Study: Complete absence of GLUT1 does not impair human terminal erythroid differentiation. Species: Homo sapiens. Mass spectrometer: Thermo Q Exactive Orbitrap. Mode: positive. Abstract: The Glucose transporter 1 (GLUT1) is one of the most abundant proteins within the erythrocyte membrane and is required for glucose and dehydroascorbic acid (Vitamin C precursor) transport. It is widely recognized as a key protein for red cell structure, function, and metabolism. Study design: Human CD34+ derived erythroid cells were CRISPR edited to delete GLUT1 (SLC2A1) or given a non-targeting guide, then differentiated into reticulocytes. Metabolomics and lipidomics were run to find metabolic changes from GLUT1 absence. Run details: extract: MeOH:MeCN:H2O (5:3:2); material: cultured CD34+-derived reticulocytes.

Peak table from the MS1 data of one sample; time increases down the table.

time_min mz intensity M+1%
0.07 97.0290 9.7e3 -
0.07 356.0685 6.6e3 -
0.09 280.9604 1.0e4 -
0.09 129.1387 7.7e3 -
0.09 164.9300 6.1e3 -
0.10 97.0098 7.4e3 -
0.10 165.0911 6.3e3 -
0.12 113.0349 8.1e3 -
0.12 118.0655 6.2e3 -
0.13 90.0090 2.0e4 -
0.13 97.0090 9.9e3 -
0.13 182.1175 8.4e3 -
0.13 119.0857 7.1e3 -
0.13 164.0014 6.7e3 -
0.14 156.9745 7.3e3 -
0.16 173.1172 6.7e3 -
0.17 103.0507 8.9e3 -
0.17 129.9528 8.7e3 -
0.17 88.1128 7.2e3 -
0.17 269.2472 6.5e3 -
0.18 115.0870 7.4e3 -
0.18 204.9668 6.0e3 -
0.19 429.0883 8.3e3 -
0.19 276.8966 8.0e3 -
0.19 70.0741 8.0e3 -
0.19 668.1764 7.8e3 -
0.20 183.1379 8.1e3 -
0.20 172.1695 7.7e3 -
0.20 135.0807 7.4e3 -
0.21 101.0121 8.2e3 -
0.21 307.2115 6.9e3 -
0.22 111.1172 8.3e3 -
0.22 165.0910 8.0e3 -
0.22 131.9672 7.0e3 -
0.24 555.1758 1.0e4 -
0.24 337.0744 9.7e3 -
0.24 226.9544 9.3e3 -
0.24 324.2166 8.7e3 -
0.24 275.8885 8.5e3 -
0.24 215.0160 8.0e3 -
0.24 630.1915 7.2e3 -
0.25 152.9624 7.8e3 -
0.25 79.9974 7.4e3 -
0.25 124.0588 6.7e3 -
0.26 174.9912 8.2e3 -
0.26 155.9671 8.0e3 -
0.26 152.0706 7.7e3 -
0.26 146.0810 7.1e3 -
0.26 185.9843 8.1e3 -
0.26 160.9647 7.6e3 -
0.26 356.0687 7.3e3 -
0.26 187.1340 6.2e3 -
0.27 91.0282 1.1e4 -
0.28 129.9524 7.6e3 -
0.29 411.0932 1.1e4 -
0.29 123.9645 7.9e3 -
0.29 110.1048 7.1e3 -
0.29 556.1729 6.7e3 -
0.30 149.9528 1.3e4 -
0.30 97.0100 1.0e4 -
0.30 232.9799 9.2e3 -
0.30 151.1480 8.5e3 -
0.30 166.9429 7.7e3 -
0.30 141.0658 7.5e3 -
0.30 186.1852 7.1e3 -
0.30 115.9701 6.3e3 -
0.31 90.0091 1.6e4 -
0.31 213.1484 7.9e3 -
0.31 101.0238 7.9e3 -
0.31 124.9566 7.8e3 -
0.31 480.1563 7.7e3 -
0.32 269.2471 6.9e3 -
0.33 276.8965 7.2e3 -
0.33 80.9485 2.0e4 -
0.33 313.2732 8.9e3 -
0.33 81.0151 7.1e3 -
0.35 85.0848 8.6e3 -
0.37 166.9430 6.8e3 -
0.37 102.9708 5.9e3 -
0.38 80.9486 2.2e4 -
0.38 70.0741 1.0e4 -
0.39 139.0502 9.5e3 -
0.39 117.0912 6.3e3 -
0.39 209.1535 5.7e3 -
0.39 115.0391 8.3e3 -
0.39 173.1171 7.9e3 -
0.39 215.0161 7.1e3 -
0.39 181.0829 7.1e3 -
0.40 280.9604 9.7e3 -
0.40 121.0287 9.4e3 -
0.40 465.1268 8.6e3 -
0.40 114.9565 7.8e3 -
0.40 142.0864 7.3e3 -
0.40 160.9722 7.3e3 -
0.40 521.1349 7.2e3 -
0.40 211.1327 7.0e3 -
0.40 117.0548 6.7e3 -
0.40 187.1340 6.6e3 -
0.41 156.9823 6.5e3 -
0.42 97.0290 8.7e3 -
0.42 434.1693 7.2e3 -
0.42 181.1222 6.3e3 -
0.43 221.0843 1.0e4 -
0.43 704.2109 7.6e3 -
0.43 538.1633 6.8e3 -
0.44 133.1013 8.4e3 -
0.44 160.9722 7.8e3 -
0.45 93.0372 1.2e4 -
0.45 113.0906 8.5e3 -
0.45 109.0228 8.4e3 -
0.45 193.1223 8.3e3 -
0.45 164.9300 8.3e3 -
0.45 79.0550 7.8e3 -
0.45 411.0933 7.8e3 -
0.45 129.0548 7.6e3 -
0.45 213.1485 7.4e3 -
0.45 142.9910 5.9e3 -
0.46 81.0151 8.8e3 -
0.46 630.1918 7.5e3 -
0.46 129.0203 7.3e3 -
0.46 184.9692 7.6e3 -
0.46 146.9804 6.3e3 -
0.47 83.0499 9.1e3 -
0.48 182.1177 9.3e3 -
0.48 160.9648 7.1e3 -
0.48 123.9645 6.7e3 -
0.49 126.1028 1.2e4 -
0.50 119.0854 8.7e3 -
0.50 84.0645 7.9e3 -
0.50 100.0637 6.9e3 -
0.50 178.0354 6.8e3 -
0.51 295.1177 3.7e4 -
0.52 137.0596 7.7e3 -
0.52 90.5075 1.1e5 -
0.52 194.1175 4.8e4 -
0.52 329.0951 3.5e4 -
0.52 269.2835 1.1e4 -
0.53 293.1184 9.0e4 -
0.53 320.3014 3.1e4 -
0.53 287.1748 3.1e4 -
0.53 169.1698 2.3e4 -
0.53 217.2385 2.3e4 -
0.53 292.1106 1.8e4 -
0.53 265.1441 1.8e4 -
0.53 668.1753 1.3e4 -
0.53 155.0702 1.0e4 -
0.53 127.9722 9.5e3 -
0.53 186.1962 1.9e5 13
0.53 303.1472 9.7e4 -
0.53 256.1339 5.6e4 -
0.53 300.2754 3.1e4 -
0.53 246.0895 2.7e4 -
0.53 160.1807 2.7e4 -
0.53 98.9618 2.6e4 -
0.54 80.0886 9.1e4 -
0.54 102.6142 4.1e4 -
0.54 88.5097 4.0e4 -
0.54 128.5709 3.5e4 -
0.54 280.9603 1.6e4 -
0.54 71.5754 3.0e5 -
0.54 172.1806 3.0e5 11
0.54 102.6172 2.9e5 -
0.54 141.1385 2.6e5 13
0.54 70.0659 2.3e5 -
0.54 75.0924 2.3e5 -
0.54 78.0815 1.7e5 -
0.54 90.5075 1.5e5 -
0.54 89.1079 1.5e5 -
0.54 307.6525 1.3e5 30
0.54 81.5213 1.2e5 -
0.54 205.4377 9.7e4 22
0.54 130.1357 8.3e4 -
0.54 94.5456 8.2e4 -
0.54 91.5052 7.0e4 -
0.54 147.1710 5.1e4 -
0.54 90.0090 5.0e4 -
0.54 99.6023 4.8e4 -
0.54 101.1078 4.3e4 -
0.54 291.6394 3.9e4 -
0.54 308.1333 2.8e4 -
0.54 90.0082 1.6e4 -
0.55 271.1973 2.6e5 13
0.55 214.1398 1.8e5 -
0.55 98.0969 1.0e5 -
0.55 68.9943 7.0e4 -
0.55 261.1687 6.0e4 -
0.55 114.6074 4.9e4 -
0.55 171.1001 4.6e4 -
0.55 65.5755 3.6e4 -
0.55 155.1541 2.7e4 -
0.55 200.7659 2.0e4 -
0.56 243.6495 1.7e5 24
0.56 141.0062 1.3e5 -
0.56 94.5920 1.1e5 -
0.56 99.0558 1.1e5 -
0.56 385.1775 7.3e4 -
0.56 115.1232 7.1e4 -
0.56 136.0243 5.8e4 -
0.56 179.9903 4.7e4 -
0.56 65.0120 4.3e4 -
0.56 204.1109 4.2e4 -
0.56 258.1444 4.1e4 -
0.56 113.1094 4.0e4 -
0.56 77.0737 3.4e4 -
0.56 100.5920 3.2e4 -
0.56 223.1243 2.7e4 -
0.56 216.1374 2.7e4 -
0.56 158.0810 2.3e4 -
0.56 122.6048 2.3e4 -
0.56 94.5461 3.0e5 -
0.56 86.9933 2.1e5 -
0.56 68.9830 2.0e5 -
0.56 71.5316 1.9e5 -
0.56 101.0256 1.6e5 -
0.56 94.5473 1.4e5 -
0.56 117.9907 1.2e5 -
0.56 229.0986 1.0e5 -
0.56 91.0147 9.9e4 -
0.56 127.0963 9.6e4 -
0.56 159.0137 9.1e4 -
0.56 343.1441 9.0e4 -
0.56 75.0330 8.6e4 -
0.56 86.0789 8.3e4 -
0.56 162.4407 8.3e4 -
0.56 124.0245 8.0e4 -
0.56 183.1489 7.2e4 -
0.56 143.0036 6.6e4 -
0.56 118.0351 6.5e4 -
0.56 268.9475 6.5e4 -
0.56 80.5403 6.3e4 -
0.56 142.0348 6.1e4 -
0.56 234.1809 6.0e4 -
0.56 105.0037 5.2e4 -
0.56 255.9385 5.1e4 -
0.56 165.1128 4.8e4 -
0.56 78.9997 4.1e4 -
0.56 119.9877 3.8e4 -
0.56 178.6181 3.7e4 -
0.56 199.6108 3.6e4 -
0.56 193.1082 3.6e4 -
0.56 231.9705 3.3e4 -
0.56 88.9909 3.3e4 -
0.56 169.0456 3.2e4 -
0.56 244.9465 3.1e4 -
0.56 195.6208 2.9e4 -
0.56 177.0243 2.6e4 -
0.56 300.6446 2.6e4 -
0.56 133.5968 2.4e4 -
0.56 86.5947 2.4e4 -
0.56 95.5461 2.3e4 -
0.56 202.1909 2.1e4 -
0.56 138.1256 1.9e4 -
0.57 123.0792 2.7e5 -
0.57 200.9727 2.6e5 22
0.57 182.9621 1.7e5 -
0.57 218.9834 1.4e5 -
0.57 86.0971 1.3e5 -
0.57 265.0152 1.0e5 -
0.57 124.0413 9.0e4 -
0.57 305.1477 8.8e4 -
0.57 187.6232 7.2e4 -
0.57 66.0197 6.9e4 -
0.57 246.1192 6.1e4 -
0.57 150.0989 5.7e4 -
0.57 256.0746 5.0e4 -
0.57 183.9629 4.7e4 -
0.57 132.5785 4.7e4 -
0.57 91.0064 4.4e4 -
0.57 80.0351 4.3e4 -
0.57 91.5430 4.2e4 -
0.57 103.1234 4.1e4 -
0.57 144.9567 4.1e4 -
0.57 184.9601 3.8e4 -
0.57 144.1018 3.7e4 -
0.57 156.0140 3.6e4 -
0.57 72.5303 3.6e4 -
0.57 69.9839 3.1e4 -
0.57 276.1549 3.1e4 -
0.57 213.8024 3.0e4 -
0.57 227.2226 2.8e4 -
0.57 308.0905 2.6e4 -
0.57 116.0708 2.8e5 -
0.57 139.0977 1.6e5 -
0.57 250.9495 1.5e5 -
0.57 221.1241 6.9e4 -
0.57 339.1847 6.7e4 -
0.57 115.0868 5.7e4 -
0.57 262.1393 4.9e4 -
0.57 67.0551 4.0e4 -
0.58 133.0971 2.1e5 -
0.58 268.9599 9.2e4 -
0.58 503.3178 5.2e4 -
0.58 218.1861 3.8e4 -
0.58 356.9050 2.7e5 -
0.58 298.1868 2.6e5 -
0.58 492.8797 2.4e5 -
0.58 476.9058 2.3e5 -
0.58 628.8541 2.2e5 -
0.58 440.8664 2.1e5 -
0.58 147.1621 1.9e5 -
0.58 560.8677 1.9e5 -
0.58 544.8931 1.8e5 -
0.58 644.8283 1.7e5 -
0.58 696.8417 1.6e5 -
0.58 612.8802 1.5e5 -
0.58 372.8791 1.3e5 -
0.58 320.8658 1.2e5 -
0.58 127.1230 9.7e4 -
0.58 508.8539 9.5e4 -
0.58 236.9045 8.0e4 -
0.58 306.8892 7.9e4 -
0.58 198.1961 6.5e4 -
0.58 358.9026 5.2e4 -
0.58 213.2072 4.8e4 -
0.58 231.2176 4.5e4 -
0.59 177.0608 1.8e5 -
0.59 207.0504 1.8e5 -
0.59 200.0404 9.0e4 -
0.59 155.0789 5.1e4 -
0.60 532.8464 2.9e5 -
0.60 548.8205 2.8e5 -
0.60 684.7956 2.6e5 -
0.60 954.7456 2.4e5 -
0.60 616.8080 2.2e5 -
0.60 169.0946 2.0e5 -
0.60 784.7760 1.8e5 -
0.60 906.8242 1.6e5 -
0.60 768.7575 1.5e5 -
0.60 692.8303 1.4e5 -
0.60 828.8040 1.3e5 -
0.60 852.7633 1.3e5 -
0.60 312.9098 1.0e5 -
0.60 788.8241 9.3e4 -
0.60 193.0347 7.9e4 -
0.60 158.1650 2.9e5 -
0.60 708.8051 2.9e5 -
0.60 328.8839 2.7e5 -
0.60 654.9538 2.7e5 -
0.60 292.8448 2.5e5 -
0.60 792.7666 2.5e5 -
0.60 208.8837 2.3e5 -
0.60 776.7917 2.2e5 -
0.60 690.9935 2.1e5 -
0.60 850.7209 2.0e5 -
0.60 782.7336 1.8e5 -
0.60 844.7788 1.7e5 -
0.60 344.8581 1.6e5 -
0.60 860.7524 1.6e5 -
0.60 700.7706 1.3e5 -
0.60 205.1545 8.7e4 -
0.60 413.2656 7.3e4 -
0.61 229.1545 3.0e5 -
0.61 212.8515 2.1e5 -
0.61 198.8757 1.2e5 -
0.61 181.9614 1.5e5 -
0.61 124.0961 1.0e5 -
0.61 178.0585 8.4e4 -
0.62 134.0188 2.8e5 -
0.62 677.0378 2.6e5 -
0.62 388.9497 2.5e5 -
0.62 149.9927 2.4e5 -
0.62 659.0665 2.2e5 -
0.62 467.0942 2.0e5 -
0.62 192.9985 1.9e5 -
0.62 451.1202 1.9e5 -
0.62 693.0111 1.8e5 -
0.62 603.1055 1.7e5 -
0.62 206.0551 1.6e5 -
0.62 194.1022 3.0e5 -
0.62 532.8747 2.9e5 -
0.62 759.2663 2.8e5 -
0.62 281.0555 2.8e5 -
0.62 446.9082 2.7e5 -
0.62 476.9134 2.7e5 -
0.62 99.0926 2.6e5 -
0.62 608.8036 2.5e5 -
0.62 622.7805 2.4e5 -
0.62 590.8331 2.3e5 -
0.62 492.8869 2.3e5 -
0.62 546.8513 2.3e5 -
0.62 418.9544 2.3e5 -
0.62 171.0166 2.1e5 -
0.62 530.8773 2.1e5 -
0.62 691.0138 2.0e5 -
0.62 177.0245 1.9e5 -
0.62 553.1153 1.9e5 -
0.62 564.8228 1.9e5 -
0.62 550.8455 1.9e5 -
0.62 661.0631 1.7e5 -
0.62 199.9904 1.7e5 -
0.62 579.1268 1.7e5 -
0.62 110.0716 1.6e5 -
0.62 287.2437 1.6e5 -
0.62 291.0407 1.6e5 -
0.62 534.8718 1.5e5 -
0.62 120.9664 1.4e5 -
0.62 508.8615 1.4e5 -
0.62 142.0474 1.3e5 -
0.62 273.9228 1.3e5 -
0.62 592.8300 1.3e5 -
